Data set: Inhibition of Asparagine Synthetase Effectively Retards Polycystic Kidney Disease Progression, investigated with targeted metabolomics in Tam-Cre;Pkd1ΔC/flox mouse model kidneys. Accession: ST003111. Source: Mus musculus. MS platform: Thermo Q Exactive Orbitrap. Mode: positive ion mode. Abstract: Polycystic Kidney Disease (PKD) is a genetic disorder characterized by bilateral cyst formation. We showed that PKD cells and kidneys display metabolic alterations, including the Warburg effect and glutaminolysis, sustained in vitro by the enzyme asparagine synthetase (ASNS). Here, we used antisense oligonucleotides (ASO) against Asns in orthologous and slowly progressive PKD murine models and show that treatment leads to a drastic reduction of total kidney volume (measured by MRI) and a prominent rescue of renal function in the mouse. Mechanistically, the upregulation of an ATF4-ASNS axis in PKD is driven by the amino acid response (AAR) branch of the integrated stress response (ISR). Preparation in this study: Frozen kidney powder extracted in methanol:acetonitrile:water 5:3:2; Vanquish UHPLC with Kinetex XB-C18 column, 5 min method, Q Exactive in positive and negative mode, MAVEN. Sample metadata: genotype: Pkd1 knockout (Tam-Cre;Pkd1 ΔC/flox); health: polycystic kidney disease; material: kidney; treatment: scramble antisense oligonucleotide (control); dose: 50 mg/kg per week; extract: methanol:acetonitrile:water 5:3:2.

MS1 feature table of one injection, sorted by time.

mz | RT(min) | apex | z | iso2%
568.387 | 2.40 | 1.4e5 | 2 | -
79.029 | 2.40 | 1.3e5 | - | -
165.077 | 2.40 | 1.0e5 | - | -
663.888 | 2.40 | 1.3e5 | - | -
600.397 | 2.40 | 8.0e4 | - | -
661.411 | 2.41 | 3.9e5 | 2 | -
70.065 | 2.41 | 3.7e5 | - | -
546.374 | 2.41 | 2.2e5 | 2 | -
598.411 | 2.41 | 1.3e5 | 3 | -
279.159 | 2.41 | 7.9e5 | 1 | -
639.398 | 2.41 | 7.0e5 | 2 | -
149.023 | 2.41 | 2.8e5 | - | -
641.875 | 2.41 | 2.7e5 | 2 | -
736.485 | 2.41 | 2.3e5 | - | -
583.736 | 2.41 | 1.9e5 | 3 | -
505.390 | 2.41 | 1.5e5 | 2 | -
288.199 | 2.41 | 1.3e5 | - | -
286.310 | 2.41 | 1.3e5 | - | -
627.762 | 2.41 | 1.1e5 | - | -
570.712 | 2.41 | 8.9e4 | 3 | -
617.385 | 2.42 | 7.9e5 | 2 | -
452.373 | 2.42 | 5.7e5 | 1 | -
619.862 | 2.42 | 3.4e5 | 2 | -
524.361 | 2.42 | 2.5e5 | 2 | -
372.347 | 2.42 | 2.4e5 | 1 | -
554.385 | 2.42 | 1.5e5 | 3 | -
569.060 | 2.42 | 1.4e5 | 3 | -
526.839 | 2.42 | 1.1e5 | - | -
595.372 | 2.42 | 9.4e5 | 2 | -
597.849 | 2.42 | 3.4e5 | 2 | -
502.348 | 2.42 | 3.2e5 | 2 | -
692.458 | 2.42 | 3.2e5 | 1 | -
504.826 | 2.42 | 1.7e5 | - | -
99.014 | 2.42 | 1.3e5 | - | -
177.164 | 2.43 | 3.2e5 | - | -
195.174 | 2.43 | 1.6e5 | - | -
482.812 | 2.43 | 1.5e5 | 2 | -
539.709 | 2.43 | 9.3e4 | 3 | -
573.358 | 2.43 | 9.8e5 | 2 | -
648.432 | 2.43 | 5.0e5 | 1 | -
